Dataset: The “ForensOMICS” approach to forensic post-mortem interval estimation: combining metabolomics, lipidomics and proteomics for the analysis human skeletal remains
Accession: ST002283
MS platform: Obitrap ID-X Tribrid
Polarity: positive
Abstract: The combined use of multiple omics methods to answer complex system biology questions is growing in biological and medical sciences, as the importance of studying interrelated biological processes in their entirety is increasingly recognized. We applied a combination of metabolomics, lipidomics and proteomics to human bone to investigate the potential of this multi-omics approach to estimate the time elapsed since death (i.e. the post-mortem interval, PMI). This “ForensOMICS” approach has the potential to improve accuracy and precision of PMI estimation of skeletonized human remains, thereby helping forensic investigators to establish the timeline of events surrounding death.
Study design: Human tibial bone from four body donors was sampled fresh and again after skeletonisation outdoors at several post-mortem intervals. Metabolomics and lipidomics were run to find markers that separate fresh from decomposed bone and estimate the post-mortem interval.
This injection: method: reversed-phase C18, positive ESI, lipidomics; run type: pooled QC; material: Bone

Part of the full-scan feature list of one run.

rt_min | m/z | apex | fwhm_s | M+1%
6.35 | 746.564 | 1.8e6 | 6 | -
6.35 | 682.599 | 1.8e6 | 4 | 43
6.35 | 1052.768 | 1.6e6 | 3 | 48
6.35 | 1008.742 | 1.5e6 | 3 | -
6.35 | 858.604 | 1.4e6 | 3 | 59
6.35 | 659.519 | 1.4e6 | 7 | 31
6.35 | 832.636 | 1.4e6 | 6 | 43
6.35 | 920.689 | 1.3e6 | 4 | -
6.35 | 1096.794 | 1.3e6 | 3 | 63
6.35 | 688.522 | 1.2e6 | 6 | 34
6.35 | 866.099 | 1.2e6 | 6 | -
6.35 | 844.086 | 1.2e6 | 7 | 69
6.35 | 808.669 | 1.1e6 | 6 | 59
6.35 | 790.590 | 1.1e6 | 6 | 40
6.35 | 524.376 | 1.0e6 | 8 | 87
6.35 | 615.487 | 9.6e5 | 7 | -
6.35 | 994.755 | 9.5e5 | 11 | 49
6.35 | 466.412 | 7.7e5 | 3 | -
6.35 | 978.761 | 7.4e5 | 11 | 75
6.35 | 776.575 | 7.0e5 | 11 | -
6.35 | 717.523 | 6.9e5 | 3 | -
6.35 | 640.537 | 6.9e5 | 3 | -
6.35 | 814.641 | 6.8e5 | 7 | 52
6.35 | 626.536 | 6.6e5 | 6 | 35
6.35 | 510.438 | 6.0e5 | 3 | -
6.35 | 834.684 | 6.0e5 | 6 | 68
6.35 | 619.531 | 5.9e5 | 10 | 48
6.35 | 656.533 | 5.7e5 | 3 | -
6.35 | 968.734 | 5.2e5 | 4 | -
6.35 | 656.455 | 5.2e5 | 11 | 69
6.35 | 572.935 | 5.2e5 | 17 | -
6.35 | 739.539 | 5.2e5 | 6 | -
6.35 | 706.540 | 1.4e6 | 5 | 42
6.35 | 631.492 | 6.7e5 | 7 | 57
6.35 | 969.740 | 5.4e5 | 15 | -
6.41 | 703.649 | 1.9e6 | 6 | -
6.41 | 1125.829 | 1.9e6 | 4 | -
6.41 | 1081.803 | 1.8e6 | 4 | -
6.41 | 862.626 | 1.4e6 | 7 | 42
6.41 | 1009.744 | 9.9e5 | 8 | -
6.41 | 722.550 | 9.1e5 | 4 | 61
6.41 | 371.266 | 5.9e5 | 7 | 59
6.41 | 601.520 | 5.6e5 | 8 | -
6.42 | 685.567 | 6.1e5 | 8 | -
6.43 | 793.545 | 2.1e6 | 6 | 41
6.43 | 1184.847 | 1.6e6 | 4 | 65
6.43 | 1097.798 | 9.6e5 | 7 | -
6.43 | 726.060 | 8.0e5 | 5 | -
6.43 | 787.529 | 6.4e5 | 7 | 54
6.43 | 840.656 | 5.5e5 | 7 | 79
6.43 | 1077.341 | 5.4e5 | 2 | -
6.44 | 1037.777 | 1.8e6 | 4 | -
6.44 | 1169.855 | 1.7e6 | 8 | -
6.44 | 923.640 | 1.1e6 | 3 | -
6.44 | 865.597 | 1.1e6 | 7 | -
6.44 | 1141.823 | 1.1e6 | 7 | -
6.44 | 698.348 | 9.3e5 | 4 | -
6.44 | 887.611 | 9.2e5 | 7 | 98
6.44 | 950.728 | 8.9e5 | 11 | 41
6.44 | 708.863 | 8.5e5 | 4 | -
6.44 | 700.559 | 7.8e5 | 6 | -
6.44 | 1082.808 | 7.1e5 | 3 | -
6.44 | 976.747 | 6.9e5 | 6 | -
6.44 | 806.651 | 6.8e5 | 25 | 54
6.44 | 721.587 | 6.2e5 | 6 | 69
6.45 | 760.202 | 1.1e6 | 9 | 61
6.45 | 622.541 | 7.1e5 | 6 | 36
6.46 | 538.012 | 5.1e5 | 18 | -
6.46 | 861.531 | 5.0e5 | 7 | -
6.48 | 782.571 | 1.8e6 | 5 | 50
6.48 | 652.552 | 8.8e5 | 8 | -
6.48 | 657.508 | 8.7e5 | 8 | -
6.49 | 680.584 | 1.3e6 | 14 | 54
6.50 | 798.646 | 1.3e6 | 10 | -
6.51 | 820.690 | 2.3e6 | 8 | 55
6.52 | 513.844 | 8.2e5 | 22 | -
6.53 | 792.658 | 1.5e6 | 8 | 64
6.53 | 775.632 | 8.9e5 | 7 | -
6.57 | 796.630 | 1.2e6 | 14 | -
6.57 | 799.649 | 7.3e5 | 11 | -
6.57 | 569.070 | 7.2e5 | 8 | -
6.57 | 812.661 | 6.8e5 | 14 | -
6.57 | 673.497 | 5.4e5 | 5 | -
6.60 | 1080.799 | 2.2e6 | 5 | -
6.60 | 1168.852 | 2.1e6 | 2 | -
6.60 | 852.692 | 1.1e6 | 8 | 61
6.60 | 563.504 | 7.6e5 | 4 | -
6.60 | 626.573 | 7.5e5 | 4 | 45
6.60 | 941.705 | 6.3e5 | 5 | -
6.60 | 956.776 | 5.4e5 | 8 | -
6.61 | 539.719 | 7.6e5 | 3 | -
6.61 | 581.515 | 7.2e5 | 5 | 45
6.61 | 519.713 | 6.6e5 | 12 | -
6.61 | 680.808 | 6.4e5 | 11 | -
6.61 | 701.236 | 5.6e5 | 5 | 43
6.61 | 641.779 | 5.5e5 | 29 | -
6.61 | 700.236 | 6.9e5 | 5 | -
6.69 | 566.479 | 7.0e5 | 6 | 40
6.71 | 564.073 | 5.4e5 | 8 | -
6.73 | 594.510 | 1.6e6 | 6 | 44
6.73 | 539.051 | 1.5e6 | 6 | -
6.73 | 534.388 | 1.2e6 | 3 | -
6.73 | 599.465 | 5.3e5 | 7 | -
6.74 | 775.486 | 6.3e5 | 3 | -
6.74 | 838.677 | 5.3e5 | 15 | -
6.75 | 1124.825 | 2.1e6 | 3 | -
6.75 | 1140.820 | 1.1e6 | 3 | -
6.75 | 1184.846 | 8.2e5 | 3 | -
6.75 | 810.683 | 7.0e5 | 8 | -
6.75 | 834.616 | 6.8e5 | 5 | -
6.75 | 577.484 | 6.0e5 | 4 | -
6.75 | 832.671 | 4.9e5 | 7 | -
6.75 | 469.864 | 4.8e5 | 5 | -
6.75 | 363.312 | 4.8e5 | 5 | -
6.76 | 1168.851 | 2.1e6 | 4 | 61
6.76 | 1096.794 | 1.3e6 | 4 | -
6.76 | 493.483 | 1.1e6 | 6 | -
6.76 | 717.592 | 9.7e5 | 5 | 59
6.76 | 888.113 | 8.6e5 | 3 | -
6.76 | 983.796 | 5.9e5 | 7 | 56
6.76 | 1126.833 | 5.7e5 | 3 | -
6.76 | 796.668 | 5.2e5 | 10 | -
6.78 | 946.656 | 4.9e5 | 6 | -
6.79 | 852.693 | 2.1e6 | 16 | 57
6.79 | 826.677 | 2.1e6 | 9 | 52
6.79 | 607.096 | 2.1e6 | 12 | -
6.79 | 964.715 | 1.9e6 | 3 | 87
6.79 | 960.751 | 1.6e6 | 4 | -
6.79 | 866.100 | 1.5e6 | 2 | -
6.79 | 988.781 | 1.4e6 | 3 | 61
6.79 | 982.791 | 1.3e6 | 4 | -
6.79 | 626.573 | 1.3e6 | 4 | 38
6.79 | 532.471 | 1.2e6 | 6 | -
6.79 | 666.133 | 1.0e6 | 3 | -
6.79 | 967.801 | 9.8e5 | 7 | -
6.79 | 731.962 | 9.7e5 | 3 | -
6.79 | 986.765 | 9.5e5 | 7 | 63
6.79 | 971.755 | 9.2e5 | 10 | -
6.79 | 909.625 | 9.2e5 | 8 | -
6.79 | 717.524 | 9.1e5 | 7 | -
6.79 | 708.602 | 8.1e5 | 4 | -
6.79 | 1004.777 | 8.1e5 | 3 | -
6.79 | 646.972 | 8.0e5 | 16 | -
6.79 | 1170.858 | 7.7e5 | 7 | -
6.79 | 794.652 | 7.6e5 | 7 | 61
6.79 | 749.541 | 7.5e5 | 7 | -
6.79 | 970.752 | 7.3e5 | 14 | -
6.79 | 646.615 | 7.3e5 | 4 | 34
6.79 | 967.666 | 7.1e5 | 4 | 66
6.79 | 1082.805 | 7.0e5 | 10 | -
6.79 | 945.741 | 6.7e5 | 7 | -
6.79 | 932.721 | 6.4e5 | 10 | -
6.79 | 627.104 | 6.3e5 | 3 | -
6.79 | 822.684 | 6.2e5 | 8 | 54
6.79 | 812.662 | 6.1e5 | 7 | -
6.79 | 903.131 | 6.0e5 | 5 | -
6.79 | 604.499 | 6.0e5 | 4 | -
6.79 | 819.512 | 5.8e5 | 5 | 109
6.79 | 940.779 | 5.8e5 | 13 | -
6.79 | 890.708 | 5.7e5 | 11 | 69
6.79 | 998.786 | 5.7e5 | 9 | -
6.79 | 841.525 | 5.6e5 | 7 | -
6.79 | 1008.807 | 5.6e5 | 14 | 82
6.79 | 551.552 | 5.5e5 | 5 | -
6.79 | 820.600 | 5.3e5 | 6 | -
6.79 | 689.524 | 5.3e5 | 7 | -
6.79 | 603.498 | 5.2e5 | 4 | -
6.79 | 864.693 | 5.2e5 | 7 | -
6.79 | 568.480 | 5.2e5 | 8 | -
6.79 | 581.515 | 5.2e5 | 7 | -
6.79 | 959.724 | 4.9e5 | 16 | -
6.79 | 696.013 | 4.8e5 | 10 | -
6.81 | 803.602 | 8.3e5 | 8 | -
6.82 | 727.574 | 1.2e6 | 6 | -
6.82 | 700.571 | 5.9e5 | 6 | -
6.85 | 652.451 | 8.3e5 | 5 | 36
6.86 | 631.497 | 1.3e6 | 6 | 46
6.86 | 607.765 | 1.2e6 | 3 | -
6.86 | 586.440 | 1.1e6 | 5 | 31
6.86 | 524.710 | 1.0e6 | 11 | -
6.86 | 597.752 | 7.9e5 | 16 | -
6.86 | 509.700 | 7.4e5 | 9 | -
6.86 | 804.605 | 4.9e5 | 20 | -
6.87 | 829.617 | 8.5e5 | 20 | -
6.87 | 552.353 | 5.9e5 | 17 | -
6.90 | 558.487 | 1.6e6 | 6 | 37
6.92 | 493.652 | 7.2e5 | 15 | 97
6.92 | 720.555 | 6.3e5 | 5 | -
6.92 | 582.038 | 5.6e5 | 19 | -
6.92 | 627.772 | 4.8e5 | 7 | -
6.93 | 533.719 | 1.8e6 | 41 | -
6.93 | 553.726 | 1.5e6 | 12 | -
6.93 | 478.977 | 6.7e5 | 6 | -
6.93 | 642.114 | 6.6e5 | 19 | -
6.93 | 578.749 | 5.9e5 | 11 | -
6.93 | 469.394 | 5.9e5 | 4 | -
6.93 | 523.337 | 5.3e5 | 20 | 78
6.94 | 651.792 | 5.4e5 | 4 | -
6.95 | 567.363 | 7.1e5 | 9 | -
6.95 | 583.746 | 5.6e5 | 26 | -
6.95 | 596.379 | 5.4e5 | 16 | -
6.95 | 739.575 | 5.2e5 | 6 | 74
6.95 | 621.896 | 4.9e5 | 14 | -
6.97 | 810.682 | 1.9e6 | 8 | -
6.97 | 787.607 | 7.9e5 | 8 | -
6.97 | 766.577 | 5.3e5 | 5 | -
6.97 | 830.621 | 4.9e5 | 13 | -
6.97 | 958.736 | 4.9e5 | 7 | -
6.99 | 665.798 | 9.9e5 | 7 | -
6.99 | 552.688 | 6.1e5 | 23 | -
6.99 | 506.394 | 5.9e5 | 16 | -
6.99 | 710.450 | 4.8e5 | 2 | -
7.01 | 782.651 | 1.3e6 | 8 | 47
7.01 | 466.412 | 6.1e5 | 12 | -
7.01 | 643.909 | 5.5e5 | 14 | -
7.01 | 666.468 | 5.1e5 | 5 | -
7.02 | 811.686 | 7.5e5 | 10 | -
7.02 | 598.421 | 5.1e5 | 12 | -
7.02 | 656.532 | 5.0e5 | 18 | -
7.03 | 808.667 | 1.9e6 | 12 | 53
7.03 | 1027.322 | 1.9e6 | 4 | 88
7.03 | 1026.321 | 1.8e6 | 4 | -
7.03 | 836.698 | 1.7e6 | 7 | 47
7.03 | 422.386 | 9.1e5 | 12 | -
7.03 | 887.611 | 8.9e5 | 9 | 58
7.03 | 540.449 | 8.6e5 | 16 | -
7.03 | 523.003 | 6.9e5 | 14 | -
7.03 | 813.622 | 6.8e5 | 6 | 58
7.03 | 779.051 | 6.4e5 | 5 | -
7.03 | 747.569 | 5.8e5 | 9 | -
7.03 | 590.600 | 5.7e5 | 4 | -
7.03 | 709.517 | 5.6e5 | 9 | -
7.03 | 727.529 | 5.4e5 | 7 | -
7.03 | 716.555 | 5.3e5 | 9 | -
7.03 | 673.498 | 5.3e5 | 15 | -
7.03 | 508.327 | 5.2e5 | 7 | -
7.03 | 510.438 | 5.2e5 | 7 | -
7.03 | 946.657 | 5.1e5 | 6 | -
7.04 | 773.620 | 8.0e5 | 7 | -
7.04 | 596.511 | 5.8e5 | 14 | -
7.04 | 538.012 | 5.8e5 | 18 | -
7.04 | 510.035 | 5.3e5 | 5 | -
7.04 | 651.486 | 4.9e5 | 7 | -
7.06 | 924.643 | 5.9e5 | 10 | -
7.06 | 608.526 | 5.4e5 | 5 | -
7.07 | 580.495 | 5.1e5 | 4 | -
7.11 | 562.521 | 1.2e6 | 6 | 41
7.11 | 656.789 | 5.1e5 | 11 | -
7.12 | 544.510 | 7.3e5 | 3 | -
7.13 | 508.661 | 6.3e5 | 4 | -
7.13 | 461.365 | 5.8e5 | 3 | -
7.15 | 964.715 | 2.1e6 | 4 | -
7.15 | 920.689 | 2.1e6 | 3 | -
7.15 | 969.739 | 2.1e6 | 3 | 61
7.15 | 982.791 | 1.9e6 | 6 | 64
7.15 | 1184.847 | 1.9e6 | 4 | 56
7.15 | 555.439 | 1.8e6 | 3 | -
7.15 | 633.508 | 1.7e6 | 4 | -
7.15 | 798.646 | 1.7e6 | 8 | 44
7.15 | 611.465 | 1.6e6 | 3 | -
7.15 | 866.708 | 1.6e6 | 7 | 70
7.15 | 806.652 | 1.6e6 | 5 | 50
7.15 | 923.639 | 1.6e6 | 3 | -
7.15 | 768.593 | 1.5e6 | 4 | -
7.15 | 790.590 | 1.5e6 | 11 | -
7.15 | 534.487 | 1.4e6 | 3 | -
7.15 | 796.630 | 1.3e6 | 9 | 53
7.15 | 369.353 | 1.3e6 | 5 | -
7.15 | 840.693 | 1.3e6 | 5 | 42
7.15 | 615.488 | 1.3e6 | 4 | -
7.15 | 780.636 | 1.2e6 | 6 | 37
7.15 | 558.487 | 1.2e6 | 3 | -
7.15 | 782.615 | 1.2e6 | 6 | 48
7.15 | 817.646 | 1.2e6 | 5 | -
7.15 | 776.575 | 1.2e6 | 3 | -
7.15 | 838.677 | 1.2e6 | 7 | -
7.15 | 512.505 | 1.1e6 | 4 | -
7.15 | 844.588 | 1.0e6 | 6 | -
7.15 | 578.515 | 1.0e6 | 5 | -
7.15 | 810.645 | 1.0e6 | 7 | 81
7.15 | 985.734 | 9.7e5 | 3 | -
7.15 | 610.482 | 9.6e5 | 3 | -
7.15 | 770.615 | 9.5e5 | 7 | -
7.15 | 987.754 | 9.3e5 | 4 | -
7.15 | 877.666 | 9.1e5 | 4 | -
7.15 | 923.773 | 8.4e5 | 5 | -
7.15 | 797.499 | 8.4e5 | 3 | 90
7.15 | 775.987 | 8.1e5 | 3 | -
7.15 | 812.661 | 8.0e5 | 9 | 76
7.15 | 557.446 | 8.0e5 | 6 | -
7.15 | 851.681 | 7.9e5 | 4 | -
7.15 | 845.649 | 7.8e5 | 4 | -
7.15 | 836.661 | 7.4e5 | 5 | -
7.15 | 1009.811 | 7.4e5 | 3 | 58
7.15 | 601.473 | 7.3e5 | 7 | -
7.15 | 942.743 | 7.2e5 | 3 | -
7.15 | 994.825 | 6.7e5 | 13 | -
7.15 | 998.786 | 6.7e5 | 6 | 92
7.15 | 854.709 | 6.4e5 | 7 | -
7.15 | 820.633 | 6.1e5 | 4 | -
7.15 | 747.568 | 6.1e5 | 14 | -
7.15 | 552.485 | 6.1e5 | 10 | -
7.15 | 606.510 | 6.0e5 | 4 | -
7.15 | 871.665 | 5.9e5 | 5 | -
7.15 | 452.360 | 5.9e5 | 24 | -
7.15 | 526.396 | 5.7e5 | 4 | -
7.15 | 856.687 | 5.7e5 | 4 | -
7.15 | 750.589 | 5.5e5 | 4 | -
7.15 | 887.660 | 5.5e5 | 4 | -
7.15 | 570.422 | 5.3e5 | 15 | -
7.15 | 931.637 | 5.2e5 | 11 | 119
7.15 | 585.447 | 5.2e5 | 6 | -
7.15 | 612.505 | 5.0e5 | 15 | -
7.15 | 658.476 | 4.9e5 | 29 | -
7.15 | 712.574 | 4.8e5 | 3 | -
7.16 | 1052.768 | 2.1e6 | 4 | 59
7.16 | 1096.794 | 2.0e6 | 4 | 81
7.16 | 1140.821 | 1.9e6 | 3 | 83
7.16 | 892.724 | 1.6e6 | 10 | 69
7.16 | 882.703 | 1.4e6 | 5 | 65
7.16 | 742.576 | 1.4e6 | 5 | 42
7.16 | 950.728 | 1.3e6 | 4 | -
7.16 | 1012.803 | 1.2e6 | 5 | 63
7.16 | 894.738 | 1.2e6 | 9 | 86
7.16 | 996.771 | 1.2e6 | 6 | 48
7.16 | 1006.793 | 1.2e6 | 5 | 71
7.16 | 794.610 | 1.1e6 | 4 | 59
7.16 | 822.647 | 1.1e6 | 6 | 60
7.16 | 921.759 | 1.0e6 | 14 | -
7.16 | 724.573 | 9.6e5 | 4 | -
7.16 | 976.746 | 9.2e5 | 5 | 73
7.16 | 670.527 | 8.7e5 | 4 | 54
7.16 | 912.747 | 8.3e5 | 3 | 47
7.16 | 834.684 | 8.0e5 | 12 | -
7.16 | 906.702 | 7.6e5 | 4 | 59
7.16 | 890.708 | 7.2e5 | 3 | 63
7.16 | 1004.777 | 7.2e5 | 11 | 68
7.16 | 864.693 | 7.0e5 | 10 | 70
7.16 | 926.723 | 7.0e5 | 11 | 93
7.16 | 869.725 | 6.7e5 | 5 | -
7.16 | 957.701 | 6.7e5 | 9 | -
7.16 | 1040.833 | 6.6e5 | 10 | -
7.16 | 958.735 | 6.2e5 | 7 | -
7.16 | 916.725 | 6.0e5 | 8 | -
7.16 | 983.716 | 5.9e5 | 11 | -
7.16 | 672.579 | 5.7e5 | 4 | -
7.16 | 703.577 | 5.6e5 | 9 | -
7.16 | 677.534 | 5.6e5 | 3 | -
7.16 | 716.518 | 5.4e5 | 15 | -
7.16 | 675.481 | 5.3e5 | 4 | -
7.16 | 932.720 | 5.2e5 | 6 | -
7.16 | 826.640 | 4.8e5 | 5 | -
7.16 | 984.738 | 4.8e5 | 4 | -
7.17 | 913.675 | 1.2e6 | 5 | 58
7.17 | 826.676 | 1.1e6 | 23 | 64
7.17 | 972.774 | 1.0e6 | 10 | -
7.17 | 808.630 | 7.0e5 | 6 | 62
7.17 | 1038.821 | 6.3e5 | 7 | 87
7.17 | 897.680 | 5.2e5 | 26 | -
7.18 | 784.630 | 8.1e5 | 6 | 67
7.18 | 839.681 | 5.4e5 | 11 | -
7.20 | 629.556 | 7.2e5 | 7 | -
7.21 | 569.455 | 7.7e5 | 4 | -
7.21 | 624.959 | 6.2e5 | 8 | -
7.22 | 696.543 | 5.9e5 | 4 | -
7.23 | 656.584 | 1.8e6 | 6 | 47
7.23 | 628.553 | 1.5e6 | 8 | -
7.23 | 939.691 | 1.2e6 | 8 | 50
7.23 | 604.531 | 1.1e6 | 8 | -
7.23 | 991.801 | 9.6e5 | 11 | -
7.23 | 1066.851 | 5.3e5 | 10 | -
7.24 | 546.487 | 1.1e6 | 6 | -
7.26 | 506.495 | 2.1e6 | 5 | 41
7.26 | 605.535 | 4.8e5 | 10 | -
7.27 | 612.762 | 8.0e5 | 16 | -
7.27 | 942.709 | 5.0e5 | 19 | -
7.30 | 654.568 | 1.5e6 | 10 | 41
7.30 | 744.589 | 1.5e6 | 5 | 50
7.30 | 659.518 | 1.2e6 | 10 | 37
7.31 | 719.608 | 1.2e6 | 5 | -
7.31 | 834.221 | 1.2e6 | 9 | 82
7.31 | 632.526 | 6.9e5 | 6 | -
7.31 | 554.516 | 6.0e5 | 6 | -
7.33 | 519.378 | 1.2e6 | 3 | -
7.33 | 572.935 | 7.4e5 | 24 | -
7.33 | 602.945 | 5.4e5 | 18 | -
7.33 | 613.097 | 5.2e5 | 4 | -
7.33 | 720.611 | 4.9e5 | 6 | -
7.35 | 536.505 | 6.1e5 | 4 | 42
7.38 | 924.700 | 5.9e5 | 20 | -
7.38 | 522.598 | 5.5e5 | 4 | 53
7.38 | 790.558 | 5.1e5 | 3 | -
7.39 | 961.753 | 1.2e6 | 10 | -
7.39 | 538.521 | 1.0e6 | 6 | 45
7.41 | 642.114 | 4.8e5 | 15 | -
7.45 | 753.590 | 2.3e6 | 5 | 53
7.45 | 782.568 | 1.7e6 | 6 | 61
7.45 | 989.785 | 1.5e6 | 18 | -
7.45 | 578.414 | 1.3e6 | 21 | -
7.45 | 629.471 | 7.6e5 | 4 | -
